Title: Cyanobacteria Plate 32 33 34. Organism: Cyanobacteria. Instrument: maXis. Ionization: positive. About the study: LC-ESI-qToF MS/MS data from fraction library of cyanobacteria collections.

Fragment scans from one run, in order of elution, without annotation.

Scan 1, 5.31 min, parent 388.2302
- moderate: 96.0934 / 99.0263 / 105.0698 / 133.0669 / 136.9744 / 140.0529 / 157.1030 / 166.0680 / 168.0842 / 178.0669 / 181.0888 / 230.9591 / 309.2020
- major: 388.2307

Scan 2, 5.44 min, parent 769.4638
- moderate: 166.0661 / 181.0918 / 262.1600 / 294.1866 / 328.2152 / 345.2074 / 395.2447
- major: 180.0847 / 344.2036 / 358.2199 / 376.2291 / 377.2315 / 394.2388 / 769.4613

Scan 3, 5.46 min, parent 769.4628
- moderate: 140.0532 / 141.0605 / 166.0670 / 180.0840 / 245.1319 / 328.2119 / 358.2197 / 359.2210
- major: 181.0900 / 344.2035 / 376.2299 / 377.2331 / 394.2405 / 769.4622

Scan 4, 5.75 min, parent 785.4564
- moderate: 140.0536 / 153.0624 / 166.0697 / 262.1270 / 344.2044 / 344.2578 / 377.2336 / 390.2163 / 392.2254 / 410.2332
- major: 358.2193 / 376.2338 / 783.4390 / 785.4560

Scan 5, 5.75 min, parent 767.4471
- moderate: 140.0545 / 180.0854 / 181.0945 / 194.1009 / 344.2582 / 345.2090 / 374.2156
- major: 166.0706 / 263.1350 / 344.2047 / 360.2022 / 375.2218 / 376.2291 / 767.4455

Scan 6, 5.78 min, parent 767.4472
- moderate: 166.0685 / 344.2530 / 345.2093 / 377.2327 / 392.2194 / 394.2380
- major: 194.0980 / 263.1319 / 344.2053 / 360.1986 / 374.2138 / 375.2226 / 376.2287 / 767.4493

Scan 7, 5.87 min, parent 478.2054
- moderate: 143.0877 / 157.1028 / 344.2580 / 345.2577 / 366.2410
- major: 478.2046

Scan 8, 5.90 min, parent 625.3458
- minor: 117.0710 / 197.0942 / 236.1328 / 339.2042
- moderate: 313.1774 / 314.1798 / 317.2104 / 335.2249 / 337.1049 / 540.0108 / 623.0269
- major: 234.1263 / 235.1298 / 622.0279

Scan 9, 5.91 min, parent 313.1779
- moderate: 105.0347 / 109.0636 / 149.0600 / 173.0927 / 205.1197 / 273.1889
- major: 313.1768

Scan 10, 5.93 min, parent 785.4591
- moderate: 166.0668 / 224.1112 / 234.1303 / 262.1586 / 344.2019 / 359.2216 / 377.2330 / 392.2253 / 410.2350 / 783.4386
- major: 262.1253 / 358.2193 / 376.2303 / 785.4587

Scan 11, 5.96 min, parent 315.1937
- minor: 109.0663 / 187.1469 / 189.1161 / 297.1893
- moderate: 149.0585 / 211.1494 / 313.1792
- major: 315.1920

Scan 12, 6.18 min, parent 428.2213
- minor: 149.0943 / 153.0584 / 168.0468 / 174.0914 / 230.0583 / 257.1071 / 412.1771 / 426.1694
- moderate: 166.0696 / 410.1741 / 426.2079
- major: 428.2213

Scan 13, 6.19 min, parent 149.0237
- moderate: 121.0287
- major: 149.0241

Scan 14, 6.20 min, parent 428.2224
- minor: 203.0393 / 260.0726 / 315.0921 / 325.3332 / 357.2756
- moderate: 145.1039 / 168.0477 / 366.2336 / 410.1761 / 411.1795 / 412.1769 / 413.2254
- major: 428.2195

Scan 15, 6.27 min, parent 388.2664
- moderate: 91.0545 / 99.0253 / 105.0716 / 140.0536 / 152.0532 / 166.0671 / 168.0496 / 298.1606 / 324.1789 / 357.2080
- major: 178.0683 / 272.1458 / 356.2033 / 388.2639

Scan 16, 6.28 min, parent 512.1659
- minor: 119.0240 / 119.0899 / 131.0905 / 141.0647 / 357.1732
- moderate: 134.0931 / 165.1146 / 264.1479 / 378.2175 / 379.2179 / 380.2121 / 400.1973
- major: 512.1642

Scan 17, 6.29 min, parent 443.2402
- moderate: 99.0251 / 118.0652 / 133.0858 / 150.0428 / 153.0432 / 155.0554 / 168.0472 / 179.0717 / 181.0915 / 192.0889 / 210.0694 / 232.0822 / 323.1936
- major: 443.2416

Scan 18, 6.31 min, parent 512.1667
- minor: 119.0258 / 173.1315 / 379.2213 / 380.2092
- moderate: 220.0712 / 378.2189 / 400.2054 / 494.1867
- major: 512.1660

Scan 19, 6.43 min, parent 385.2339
- major: 91.0519 / 128.0548 / 140.0525 / 157.0999 / 166.0697 / 219.0976 / 256.1411 / 344.2567 / 345.2645 / 355.7552 / 360.2355 / 376.2224 / 383.2179 / 385.2318

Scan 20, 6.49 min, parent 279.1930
- minor: 107.0873 / 111.1165 / 121.0290 / 163.1097 / 205.0832 / 263.2379
- moderate: 133.0983 / 135.1160 / 147.1160 / 150.0240 / 167.0358 / 245.2277
- major: 149.0230 / 279.1927

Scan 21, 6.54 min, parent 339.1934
- minor: 143.0837 / 260.2434
- moderate: 149.0925 / 177.1236 / 208.1045 / 235.1270 / 278.2511 / 296.2581 / 337.1047 / 337.2368
- major: 207.0984 / 339.1923

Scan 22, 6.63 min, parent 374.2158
- moderate: 115.0536 / 117.0697 / 131.0844 / 137.0438 / 139.0490 / 140.0515 / 145.1017 / 152.0526 / 162.0903 / 181.0895 / 256.1288 / 312.2325 / 328.2132
- major: 374.2144

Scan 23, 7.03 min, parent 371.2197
- moderate: 107.0476 / 109.0664 / 245.1122 / 324.1793
- major: 97.0115 / 165.0526 / 166.0759 / 172.1154 / 261.0670 / 311.1660 / 325.1821 / 342.1873 / 369.1275 / 371.2189

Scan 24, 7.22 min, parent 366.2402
- minor: 131.0861
- moderate: 105.0690 / 107.0479 / 149.0890 / 326.2120 / 327.2218
- major: 366.2393

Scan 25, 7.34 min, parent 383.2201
- minor: 117.0683 / 131.0894 / 137.0429 / 184.1205 / 251.1611 / 259.1276 / 341.2082 / 367.2211 / 376.2261
- moderate: 218.1281
- major: 383.2200

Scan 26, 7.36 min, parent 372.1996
- major: 152.0520 / 162.0353 / 178.0674 / 180.0931 / 181.1587 / 203.0777 / 208.0832 / 216.0820 / 260.1108 / 285.1442 / 293.2103 / 324.1796 / 342.1874 / 372.1964

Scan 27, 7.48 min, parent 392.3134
- moderate: 97.0107 / 163.0446 / 166.0679 / 192.0832 / 216.0833 / 312.2290 / 340.1706 / 374.3062 / 390.2087
- major: 164.0541 / 178.0683 / 262.1780 / 272.1096 / 392.3144

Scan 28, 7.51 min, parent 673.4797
- minor: 159.1120 / 213.1662 / 269.2245 / 331.2222 / 673.4802
- moderate: 161.1341 / 310.2213 / 327.2281 / 360.2323 / 371.2444 / 373.2343
- major: 309.2205 / 369.2400 / 370.2439

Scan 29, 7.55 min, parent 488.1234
- minor: 111.0250 / 145.0983 / 168.0512 / 181.0913 / 260.1438 / 329.2142 / 362.2358 / 485.2715
- moderate: 152.0504 / 328.2061 / 361.2372 / 488.1247
- major: 360.2358

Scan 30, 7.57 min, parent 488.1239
- moderate: 133.1036 / 139.0595 / 140.0517 / 145.1025 / 152.0517 / 171.1127 / 172.1199 / 178.0670 / 260.1432 / 328.2106 / 329.2105 / 488.1228
- major: 360.2363 / 361.2391

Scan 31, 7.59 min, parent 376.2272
- moderate: 153.0609 / 180.0514 / 192.0851 / 206.0986 / 225.0435 / 251.0604 / 258.0226 / 324.1757 / 343.1912
- major: 224.0400 / 257.0202 / 342.1883 / 374.0788 / 374.2150

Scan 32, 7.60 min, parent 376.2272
- minor: 166.0681 / 226.0384 / 374.2642
- moderate: 192.0834 / 193.0900 / 225.0453 / 258.0237 / 259.0152 / 324.1784 / 342.1879 / 374.2135
- major: 224.0410 / 257.0193 / 374.0781

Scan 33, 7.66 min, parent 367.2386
- minor: 156.1352 / 159.1185 / 172.1192 / 179.1043 / 227.1785 / 270.2325
- moderate: 148.1176 / 171.1175 / 310.2231 / 325.2138 / 327.2241 / 365.1966
- major: 309.2191 / 367.2395

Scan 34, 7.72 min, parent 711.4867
- moderate: 107.0830 / 156.1407 / 168.0493 / 169.0477 / 172.1142 / 199.1477 / 322.2151 / 344.2051 / 365.1316 / 368.2436 / 369.2401 / 376.2321 / 709.4274
- major: 367.2375

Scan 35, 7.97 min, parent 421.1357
- minor: 131.0857 / 168.0498 / 216.0824 / 248.1104
- major: 421.1357

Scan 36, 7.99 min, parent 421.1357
- minor: 97.0099 / 151.0438 / 166.0733 / 169.0536 / 288.2066 / 326.0987 / 342.1323 / 343.2077 / 370.1241
- moderate: 168.0500 / 178.0681
- major: 421.1353

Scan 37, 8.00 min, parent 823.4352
- moderate: 174.0866 / 318.1118 / 366.2395 / 412.1956 / 416.2205 / 421.1360 / 422.1363 / 424.1402 / 432.2116 / 821.4184
- major: 423.1357 / 430.2017 / 448.2113 / 823.4326

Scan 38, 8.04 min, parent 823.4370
- moderate: 200.1021 / 202.1243 / 272.1242 / 318.1151 / 398.2316 / 412.1919 / 416.2229 / 431.2075 / 449.2188 / 450.2237 / 821.4238
- major: 430.2040 / 448.2107 / 823.4355

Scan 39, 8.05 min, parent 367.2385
- minor: 259.2387 / 306.2530 / 309.2115 / 365.2676
- moderate: 260.2419 / 346.2464 / 365.1290 / 367.2368
- major: 327.2299 / 328.2334 / 345.2390

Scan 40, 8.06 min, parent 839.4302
- moderate: 174.0886 / 202.1201 / 203.1030 / 219.0969 / 234.0923 / 244.1339 / 287.1587 / 290.1185 / 318.1128 / 399.2323 / 464.1906 / 819.4576
- major: 398.2289 / 839.4297

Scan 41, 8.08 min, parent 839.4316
- minor: 191.1055 / 234.0929 / 290.1180
- moderate: 202.1201 / 219.0984 / 287.1625 / 316.1887 / 318.1138 / 384.2140 / 399.2317 / 464.1898 / 818.4487
- major: 398.2304 / 839.4310

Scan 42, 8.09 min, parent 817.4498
- moderate: 107.0486 / 109.0648 / 128.0615 / 137.0428 / 159.0794 / 181.0993 / 227.1420 / 233.0995 / 358.2400 / 376.2455 / 408.2209 / 424.2178
- major: 161.0965 / 817.4471

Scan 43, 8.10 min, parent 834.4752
- moderate: 107.0483 / 161.0965 / 219.0996 / 234.0926 / 287.1598 / 318.1103 / 376.2380 / 398.2293 / 408.2180 / 718.3798 / 819.4442 / 820.4479
- major: 817.4478 / 818.4490

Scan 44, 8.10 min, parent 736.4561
- moderate: 166.0685 / 168.0461 / 178.0734 / 250.0863 / 272.1258 / 312.2010 / 354.2386 / 376.2282 / 384.1973 / 398.2278 / 734.4332
- major: 416.2240 / 417.2241 / 736.4604

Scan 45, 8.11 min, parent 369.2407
- minor: 346.2428 / 351.2113 / 367.2880
- moderate: 328.2342 / 345.2413 / 367.2416
- major: 327.2286 / 369.2405

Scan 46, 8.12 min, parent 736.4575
- moderate: 166.0696 / 202.1232 / 250.0856 / 346.2753 / 370.2491 / 376.2263 / 376.2561 / 390.2166 / 417.2249 / 430.2356 / 448.2164 / 734.4457
- major: 416.2221 / 736.4529

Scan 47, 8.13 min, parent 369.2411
- minor: 149.1376 / 311.2364 / 331.1767 / 349.1853 / 352.2538 / 367.2328
- moderate: 259.2044 / 327.2824 / 328.2342 / 367.1769
- major: 327.2281 / 369.2410

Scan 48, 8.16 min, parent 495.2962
- minor: 99.0451 / 109.0648 / 121.1056 / 135.1149 / 207.1745 / 320.2280
- moderate: 111.0798 / 123.0808 / 159.0661 / 179.1423 / 222.1938 / 319.2276
- major: 221.1906 / 495.2951

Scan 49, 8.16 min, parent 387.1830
- minor: 178.0661 / 315.2246
- moderate: 303.2223 / 327.2279 / 352.2113 / 353.2024
- major: 351.2061 / 387.1839

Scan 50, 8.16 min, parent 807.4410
- moderate: 300.1394 / 352.2216 / 366.2394 / 382.2350 / 384.1940 / 384.2509 / 398.2088 / 400.2352 / 416.2181 / 789.4347
- major: 368.1996 / 414.2081 / 432.2124 / 807.4395

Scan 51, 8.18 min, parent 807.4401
- moderate: 168.0479 / 300.1432 / 366.2372 / 368.1996 / 369.1970 / 382.2368 / 398.2216 / 414.2043 / 415.2081 / 416.2245 / 432.2124 / 446.1826 / 665.3339
- major: 807.4398

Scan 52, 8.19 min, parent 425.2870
- minor: 152.0538 / 178.0673 / 181.0997 / 378.2312
- moderate: 151.0409 / 163.0470 / 166.0672 / 168.0495 / 182.0625 / 301.1339 / 368.2933 / 384.2000 / 423.1310
- major: 425.2863

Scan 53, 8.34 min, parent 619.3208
- moderate: 107.0850 / 177.0882 / 194.0999 / 202.1178 / 286.1316 / 287.1628 / 316.1847 / 318.1139 / 376.2386 / 380.2200 / 398.2271 / 399.2300 / 558.0119
- major: 619.3221

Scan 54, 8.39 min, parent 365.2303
- minor: 105.0700 / 123.1164
- moderate: 235.1305
- major: 365.2319

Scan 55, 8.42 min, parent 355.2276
- minor: 166.0676 / 173.1308 / 242.1011
- moderate: 97.0124 / 152.0526 / 153.0623 / 163.0419 / 179.0756 / 324.1781 / 325.1824 / 326.1938
- major: 164.0523 / 178.0679 / 355.2260

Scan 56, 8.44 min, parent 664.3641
- minor: 219.0968 / 256.1391 / 273.1462 / 337.1089 / 432.2186 / 646.3465 / 662.3536
- moderate: 168.0479 / 202.1202 / 398.2273 / 399.2092 / 644.3853 / 662.4346
- major: 664.3651

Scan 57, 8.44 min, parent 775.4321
- moderate: 400.2143 / 401.2095
- major: 399.2113

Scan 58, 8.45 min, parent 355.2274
- moderate: 97.0099 / 137.0265 / 152.0519 / 163.0451 / 166.0673 / 258.1314 / 325.1799 / 326.1917 / 353.2453
- major: 164.0524 / 178.0678 / 179.0758 / 324.1795 / 355.2265

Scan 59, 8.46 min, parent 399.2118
- minor: 130.1590 / 156.0955 / 156.1373 / 166.0675 / 172.1007 / 173.1305 / 178.1219 / 243.0708 / 296.2946 / 364.3575 / 365.3577 / 380.3478 / 381.3535
- major: 399.2112

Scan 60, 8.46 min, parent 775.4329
- moderate: 400.2129 / 401.2094
- major: 399.2107
